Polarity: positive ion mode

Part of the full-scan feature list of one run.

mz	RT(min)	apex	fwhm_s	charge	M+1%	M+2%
457.333	16.01	1.1e1	3	-	-	-
498.496	16.02	6.6e1	11	-	-	-
690.679	16.02	5.6e1	5	-	-	-
546.493	16.02	5.6e1	6	-	-	-
652.664	16.02	5.5e1	3	-	-	-
637.641	16.02	5.3e1	5	-	-	-
647.635	16.02	4.9e1	3	-	-	-
691.676	16.02	4.4e1	3	-	-	-
482.455	16.02	4.1e1	4	-	-	-
530.461	16.02	2.9e1	11	-	-	-
145.958	16.02	2.7e1	11	-	-	-
519.465	16.02	2.5e1	11	-	-	-
458.461	16.02	1.3e1	6	-	-	-
678.669	16.02	6.3e1	4	1	58	-
397.289	16.02	4.5e1	14	-	-	-
716.693	16.02	4.4e1	6	-	-	-
732.733	16.02	2.7e1	3	-	-	-
715.692	16.02	2.4e1	6	-	-	-
758.739	16.02	1.6e1	5	-	-	-
105.956	16.02	1.2e1	3	-	-	-
508.481	16.03	6.6e1	11	-	-	-
635.621	16.03	6.6e1	13	-	-	-
397.297	16.03	6.1e1	7	-	-	-
692.688	16.03	5.9e1	16	-	-	-
688.665	16.03	5.9e1	23	-	-	-
558.497	16.03	4.2e1	12	-	-	-
561.503	16.03	3.8e1	4	-	-	-
559.489	16.03	2.9e1	4	-	-	-
566.884	16.03	2.5e1	6	-	-	-
634.868	16.03	2.1e1	5	-	-	-
526.534	16.04	7.3e1	8	-	-	-
563.528	16.04	5.2e1	10	-	-	-
539.535	16.04	5.2e1	5	-	-	-
555.567	16.04	5.1e1	4	-	-	-
541.548	16.04	4.3e1	5	-	-	-
157.083	16.04	3.4e1	14	-	-	-
504.450	16.04	2.7e1	12	-	-	-
567.563	16.05	7.2e1	15	-	-	-
520.487	16.05	5.8e1	5	-	-	-
143.962	16.05	5.0e1	12	-	-	-
670.624	16.05	4.8e1	23	-	-	-
549.524	16.05	4.5e1	6	-	-	-
615.554	16.05	4.1e1	4	-	-	-
500.521	16.05	3.0e1	4	-	-	-
464.426	16.05	1.5e1	4	-	-	-
743.720	16.05	1.4e1	4	-	-	-
631.589	16.06	5.0e1	16	-	-	-
603.559	16.06	4.8e1	8	-	-	-
698.653	16.06	4.1e1	6	-	-	-
511.504	16.06	3.4e1	5	-	-	-
513.523	16.06	3.4e1	21	-	-	-
186.984	16.06	2.6e1	4	-	-	-
626.632	16.07	6.7e1	4	-	-	-
512.504	16.07	5.8e1	5	-	-	-
651.662	16.07	4.7e1	3	-	-	-
585.614	16.07	1.9e1	7	-	-	-
355.276	16.07	1.6e1	6	-	-	-
526.527	16.08	7.0e1	5	-	-	-
609.606	16.08	5.6e1	4	-	-	-
575.534	16.08	4.9e1	11	-	-	-
482.465	16.08	4.4e1	4	-	-	-
507.473	16.08	2.7e1	4	-	-	-
627.665	16.08	1.5e1	5	-	-	-
414.274	16.08	1.2e1	3	-	-	-
652.653	16.08	7.4e1	4	-	-	-
586.530	16.08	6.5e1	6	-	-	-
623.618	16.08	5.5e1	8	-	-	-
525.520	16.08	5.2e1	14	-	-	-
589.540	16.08	5.0e1	3	-	-	-
441.319	16.08	2.9e1	4	-	-	-
598.508	16.08	2.9e1	5	-	-	-
703.696	16.08	2.8e1	3	-	-	-
545.468	16.08	2.6e1	2	-	-	-
521.485	16.08	2.5e1	6	-	-	-
745.715	16.08	1.9e1	3	-	-	-
575.397	16.08	1.7e1	4	-	-	-
628.575	16.09	6.0e1	6	-	-	-
626.563	16.09	3.6e1	4	-	-	-
714.684	16.09	3.6e1	12	-	-	-
717.703	16.09	2.5e1	4	-	-	-
529.559	16.09	1.3e1	5	-	-	-
498.501	16.10	6.0e1	9	-	-	-
184.985	16.10	5.4e1	12	-	-	-
716.679	16.10	3.5e1	8	-	-	-
706.695	16.10	3.5e1	3	-	-	-
742.720	16.10	3.1e1	3	-	-	-
744.729	16.10	2.6e1	4	-	-	-
490.433	16.10	2.0e1	5	-	-	-
711.686	16.10	1.9e1	3	-	-	-
115.966	16.10	1.5e1	5	-	-	-
100.011	16.10	1.3e1	5	-	-	-
591.566	16.11	6.8e1	14	-	-	-
570.586	16.11	5.2e1	15	-	-	-
639.654	16.11	4.3e1	6	-	-	-
657.600	16.11	4.1e1	5	-	-	-
653.661	16.11	3.9e1	9	-	-	-
497.482	16.11	2.8e1	5	-	-	-
452.411	16.11	1.8e1	3	-	-	-
595.594	16.12	7.4e1	10	-	-	-
593.578	16.12	7.2e1	30	-	-	-
651.648	16.12	5.6e1	6	-	-	-
661.630	16.12	4.7e1	8	-	-	-
494.463	16.12	4.3e1	7	-	-	-
673.650	16.12	2.8e1	8	-	-	-
728.707	16.12	2.6e1	3	-	-	-
136.022	16.12	2.0e1	22	-	-	-
802.787	16.12	1.9e1	7	-	-	-
666.670	16.13	5.4e1	9	-	-	-
690.692	16.13	5.2e1	2	-	-	-
601.544	16.13	4.8e1	14	-	-	-
484.490	16.13	4.8e1	6	-	-	-
598.605	16.13	4.0e1	3	-	-	-
694.706	16.13	3.5e1	3	-	-	-
722.712	16.13	3.1e1	5	-	-	-
685.649	16.13	2.7e1	4	-	-	-
443.332	16.13	2.6e1	6	-	-	-
470.463	16.13	2.3e1	7	-	-	-
393.305	16.13	1.9e1	4	-	-	-
498.890	16.13	1.8e1	2	-	-	-
700.673	16.13	5.5e1	3	-	-	-
645.604	16.13	4.6e1	6	-	-	-
675.652	16.13	4.5e1	17	-	-	-
713.660	16.13	2.0e1	3	-	-	-
105.957	16.13	1.3e1	20	-	-	-
532.478	16.14	4.8e1	33	-	-	-
698.649	16.14	4.1e1	4	-	-	-
182.964	16.14	2.2e1	5	-	-	-
454.438	16.14	2.0e1	7	-	-	-
505.453	16.14	1.4e1	4	-	-	-
637.640	16.15	7.0e1	4	-	-	-
676.660	16.15	7.0e1	6	-	-	-
652.662	16.15	6.4e1	5	-	-	-
623.626	16.15	5.4e1	5	-	-	-
362.924	16.15	4.2e1	9	-	-	-
643.594	16.15	4.0e1	9	-	-	-
500.506	16.15	3.2e1	5	-	-	-
186.977	16.15	2.5e1	8	-	-	-
186.144	16.15	1.8e1	5	-	-	-
143.071	16.15	1.4e1	6	-	-	-
595.589	16.16	6.2e1	4	-	-	-
487.351	16.16	3.0e1	5	-	-	-
527.528	16.16	2.8e1	6	-	-	-
383.298	16.16	2.5e1	10	-	-	-
421.327	16.16	2.1e1	4	-	-	-
472.492	16.16	1.4e1	4	-	-	-
605.906	16.16	1.2e1	4	-	-	-
553.539	16.17	5.7e1	4	-	-	-
689.671	16.17	3.5e1	3	-	-	-
629.569	16.17	3.5e1	6	-	-	-
726.674	16.17	2.8e1	11	-	-	-
142.992	16.17	2.6e1	3	-	-	-
341.259	16.17	2.1e1	4	-	-	-
569.451	16.17	1.6e1	4	-	-	-
663.661	16.18	5.7e1	4	-	-	-
647.619	16.18	5.2e1	6	-	-	-
518.465	16.18	4.3e1	8	-	-	-
687.661	16.18	3.7e1	3	-	-	-
521.479	16.18	3.2e1	5	-	-	-
399.301	16.18	2.8e1	3	-	-	-
170.098	16.18	2.3e1	10	-	-	-
605.576	16.19	6.4e1	17	-	-	-
674.648	16.19	6.3e1	4	-	-	-
546.498	16.19	6.3e1	11	-	-	-
569.583	16.19	5.9e1	6	-	-	-
140.994	16.19	3.2e1	4	-	-	-
407.328	16.19	3.0e1	3	-	-	-
129.988	16.19	2.5e1	20	-	-	-
516.439	16.19	2.0e1	3	-	-	-
499.506	16.19	2.0e1	5	-	-	-
742.704	16.19	1.9e1	5	-	-	-
113.014	16.19	1.9e1	4	-	-	-
567.561	16.19	7.1e1	9	-	-	-
614.564	16.19	5.8e1	8	-	-	-
100.011	16.19	1.4e1	6	-	-	-
339.339	16.19	1.3e1	4	-	-	-
526.529	16.20	7.5e1	3	-	-	-
676.668	16.20	6.8e1	5	-	-	-
631.587	16.20	5.8e1	7	-	-	-
583.587	16.20	5.1e1	8	-	-	-
555.564	16.20	4.8e1	12	-	-	-
111.522	16.20	3.2e1	4	-	-	-
500.522	16.20	2.9e1	6	-	-	-
470.471	16.20	2.7e1	3	-	-	-
642.592	16.21	5.8e1	13	-	-	-
637.629	16.21	5.5e1	3	-	-	-
265.963	16.21	5.2e1	19	-	-	-
542.560	16.21	4.7e1	4	-	-	-
413.267	16.21	4.0e1	6	-	-	-
511.506	16.21	3.5e1	12	-	-	-
659.617	16.22	4.9e1	21	-	-	-
556.573	16.22	4.8e1	8	-	-	-
587.519	16.22	4.1e1	3	-	-	-
111.518	16.22	2.4e1	9	-	-	-
507.463	16.22	2.2e1	5	-	-	-
674.656	16.23	6.7e1	8	-	-	-
628.583	16.23	6.3e1	9	-	-	-
539.529	16.23	5.9e1	9	-	-	-
575.536	16.23	4.4e1	8	-	-	-
728.703	16.23	4.1e1	7	-	-	-
615.559	16.23	3.9e1	3	-	-	-
523.505	16.23	3.6e1	5	-	-	-
103.956	16.23	3.0e1	27	-	-	-
624.632	16.24	7.3e1	3	-	-	-
520.481	16.24	6.6e1	39	-	-	-
656.603	16.24	5.4e1	13	-	-	-
537.518	16.24	5.2e1	22	-	-	-
706.733	16.24	3.4e1	4	-	-	-
468.449	16.24	3.0e1	5	-	-	-
698.640	16.24	2.9e1	5	-	-	-
493.444	16.24	1.8e1	5	-	-	-
609.605	16.24	5.9e1	8	-	-	-
586.541	16.24	5.3e1	5	-	-	-
732.716	16.24	3.4e1	6	-	-	-
505.447	16.24	1.7e1	7	-	-	-
141.985	16.24	1.5e1	3	-	-	-
664.667	16.25	7.2e1	7	-	-	-
659.631	16.25	4.9e1	4	-	-	-
506.470	16.25	4.5e1	10	-	-	-
541.551	16.25	4.2e1	11	-	-	-
640.563	16.25	3.7e1	6	-	-	-
509.481	16.25	3.3e1	13	-	-	-
696.663	16.25	3.0e1	7	-	-	-
585.486	16.25	2.6e1	4	-	-	-
553.543	16.26	6.7e1	5	-	-	-
560.520	16.26	6.3e1	9	-	-	-
547.499	16.26	4.2e1	19	-	-	-
643.590	16.26	4.2e1	5	-	-	-
518.471	16.26	3.8e1	6	-	-	-
450.397	16.26	2.2e1	6	-	-	-
649.630	16.27	6.1e1	6	-	-	-
512.508	16.27	5.7e1	4	-	-	-
654.590	16.27	4.1e1	5	-	-	-
734.768	16.27	2.9e1	3	-	-	-
113.015	16.27	1.6e1	3	-	-	-
569.578	16.28	5.8e1	15	-	-	-
670.620	16.28	5.5e1	14	-	-	-
677.672	16.28	4.3e1	5	-	-	-
716.703	16.28	3.9e1	10	-	-	-
671.626	16.28	3.9e1	8	-	-	-
434.327	16.28	3.0e1	5	-	-	-
313.236	16.28	2.5e1	7	-	-	-
715.662	16.28	2.4e1	3	-	-	-
384.347	16.28	1.8e1	4	-	-	-
457.328	16.28	1.7e1	5	-	-	-
503.431	16.28	1.2e1	4	-	-	-
498.496	16.29	6.3e1	23	-	-	-
338.339	16.29	4.6e1	12	-	-	-
558.499	16.29	4.4e1	10	-	-	-
633.150	16.29	4.2e1	3	-	-	-
497.491	16.29	3.2e1	4	-	-	-
470.473	16.29	3.4e1	5	-	-	-
157.083	16.29	3.4e1	5	-	-	-
699.648	16.29	2.8e1	4	-	-	-
508.486	16.30	5.7e1	6	-	-	-
525.506	16.30	4.4e1	7	-	-	-
720.694	16.30	3.2e1	3	-	-	-
559.490	16.30	3.0e1	6	-	-	-
710.672	16.30	3.0e1	4	-	-	-
515.865	16.30	1.4e1	4	-	-	-
690.677	16.31	5.8e1	9	-	-	-
649.642	16.31	5.4e1	10	-	-	-
661.639	16.31	4.4e1	4	-	-	-
684.637	16.31	4.3e1	11	-	-	-
629.566	16.31	4.2e1	7	-	-	-
611.623	16.31	3.8e1	3	-	-	-
698.662	16.31	3.5e1	5	-	-	-
492.450	16.31	3.3e1	7	-	-	-
598.622	16.31	3.3e1	7	-	-	-
696.636	16.31	3.2e1	5	-	-	-
470.464	16.31	2.6e1	7	-	-	-
472.476	16.31	2.1e1	7	-	-	-
743.710	16.31	1.6e1	5	-	-	-
476.416	16.31	1.5e1	5	-	-	-
906.811	16.31	1.2e1	7	-	-	-
714.681	16.32	4.4e1	8	-	-	-
689.668	16.32	3.6e1	5	-	-	-
129.990	16.32	3.1e1	8	-	-	-
628.572	16.33	6.7e1	14	-	-	-
603.554	16.33	6.2e1	9	-	-	-
631.581	16.33	5.5e1	4	-	-	-
494.458	16.33	4.5e1	6	1	36	-
587.512	16.33	4.5e1	5	-	-	-
615.554	16.33	4.2e1	8	-	-	-
500.509	16.33	3.6e1	8	-	-	-
694.709	16.33	3.5e1	7	-	-	-
676.665	16.34	7.1e1	5	-	-	-
633.604	16.34	6.3e1	14	-	-	-
577.541	16.34	6.0e1	10	-	-	-
637.639	16.34	6.0e1	5	-	-	-
184.986	16.34	4.0e1	7	-	-	-
730.698	16.34	3.8e1	5	-	-	-
139.990	16.34	3.3e1	6	-	-	-
529.538	16.34	1.6e1	4	-	-	-
113.018	16.34	1.5e1	4	-	-	-
638.648	16.35	7.5e1	8	-	-	-
621.614	16.35	7.5e1	13	-	-	-
496.488	16.35	5.6e1	5	-	-	-
539.524	16.35	4.9e1	4	-	-	-
103.959	16.35	3.0e1	5	-	-	-
504.452	16.35	2.5e1	9	-	-	-
449.383	16.35	1.4e1	5	-	-	-
589.547	16.35	6.4e1	5	-	-	-
642.594	16.35	5.9e1	18	-	-	-
570.578	16.35	5.5e1	7	-	-	-
656.605	16.35	5.3e1	5	-	-	-
146.981	16.35	4.9e1	39	-	-	-
498.505	16.35	4.3e1	5	-	-	-
443.336	16.35	3.6e1	6	-	-	-
718.708	16.35	3.5e1	5	-	-	-
355.284	16.35	2.8e1	9	-	-	-
474.308	16.35	2.1e1	5	-	-	-
614.565	16.36	5.4e1	4	-	-	-
597.607	16.36	4.2e1	8	-	-	-
683.613	16.36	3.0e1	5	-	-	-
756.717	16.36	2.9e1	4	-	-	-
136.025	16.36	1.7e1	5	-	-	-
666.666	16.37	6.1e1	3	-	-	-
704.696	16.37	5.2e1	10	-	-	-
647.613	16.37	4.9e1	7	-	-	-
542.557	16.37	3.9e1	4	-	-	-
111.522	16.37	1.9e1	9	-	-	-
341.258	16.37	1.8e1	4	-	-	-
469.444	16.37	1.2e1	6	-	-	-
617.572	16.38	6.1e1	19	-	-	-
671.612	16.38	4.1e1	6	-	-	-
760.737	16.38	2.7e1	4	-	-	-
186.981	16.38	1.5e1	6	-	-	-
631.597	16.39	5.5e1	4	-	-	-
555.558	16.39	4.5e1	15	-	-	-
663.655	16.39	4.4e1	6	-	-	-
561.520	16.39	3.9e1	4	-	-	-
614.554	16.40	4.8e1	4	-	-	-
577.554	16.40	4.8e1	3	-	-	-
523.491	16.40	3.7e1	4	-	-	-
145.952	16.40	1.3e1	6	-	-	-
557.599	16.40	1.2e1	6	-	-	-
448.393	16.40	1.2e1	5	-	-	-
678.675	16.40	6.7e1	12	-	-	-
628.590	16.40	5.9e1	4	-	-	-
692.687	16.40	5.3e1	7	-	-	-
525.517	16.40	4.6e1	12	-	-	-
600.537	16.40	4.3e1	6	-	-	-
587.521	16.40	4.3e1	16	-	-	-
533.493	16.40	2.6e1	3	-	-	-
688.667	16.41	6.2e1	20	-	-	-
535.503	16.41	4.2e1	13	-	-	-
706.712	16.41	3.9e1	8	-	-	-
482.470	16.41	3.4e1	16	-	-	-
498.889	16.41	2.8e1	3	-	-	-
456.457	16.41	1.6e1	7	-	-	-
546.496	16.42	5.4e1	6	-	-	-
492.455	16.42	3.7e1	5	-	-	-
399.307	16.42	3.3e1	13	-	-	-
573.512	16.42	3.2e1	15	-	-	-
837.596	16.42	3.1e1	4	-	-	-
726.686	16.42	2.7e1	4	-	-	-
524.517	16.43	7.2e1	6	-	-	-
583.596	16.43	5.3e1	7	-	-	-
647.621	16.43	5.0e1	7	-	-	-
572.510	16.43	4.5e1	8	-	-	-
556.573	16.43	4.3e1	10	-	-	-
708.719	16.43	2.9e1	5	-	-	-
466.426	16.43	2.4e1	7	-	-	-
186.148	16.43	2.0e1	5	-	-	-
838.859	16.43	1.7e1	10	-	-	-
486.498	16.43	1.5e1	3	-	-	-
605.579	16.44	6.5e1	10	-	-	-
567.556	16.44	6.5e1	5	-	-	-
649.634	16.44	6.3e1	5	-	-	-
734.759	16.44	3.3e1	7	-	-	-
514.536	16.44	2.8e1	8	-	-	-
513.511	16.44	2.6e1	6	-	-	-
585.499	16.44	2.6e1	7	-	-	-
634.873	16.44	2.5e1	6	-	-	-
341.264	16.44	2.3e1	7	-	-	-
100.511	16.44	2.0e1	4	-	-	-
483.463	16.44	1.7e1	6	-	-	-
452.415	16.44	1.5e1	6	-	-	-
553.545	16.45	6.3e1	19	-	-	-
645.599	16.45	5.1e1	7	-	-	-
521.481	16.45	3.7e1	11	-	-	-
793.573	16.45	3.6e1	5	-	-	-
547.494	16.45	3.6e1	4	-	-	-
436.392	16.45	1.5e1	8	-	-	-
510.502	16.46	7.5e1	8	-	-	-
430.915	16.46	6.6e1	5	-	-	-
421.337	16.46	2.3e1	6	-	-	-
740.687	16.46	2.0e1	5	-	-	-
136.021	16.46	1.4e1	2	-	-	-
565.540	16.46	6.8e1	13	-	-	-
702.676	16.46	4.8e1	3	-	-	-
670.605	16.46	4.4e1	4	-	-	-
587.534	16.46	3.3e1	5	-	-	-
526.526	16.47	7.1e1	6	-	-	-
647.629	16.47	5.6e1	5	-	-	-
551.535	16.47	5.0e1	4	-	-	-
659.609	16.47	3.8e1	4	-	-	-
566.886	16.47	3.6e1	16	-	-	-
407.332	16.47	2.6e1	7	-	-	-
355.279	16.47	2.1e1	4	-	-	-
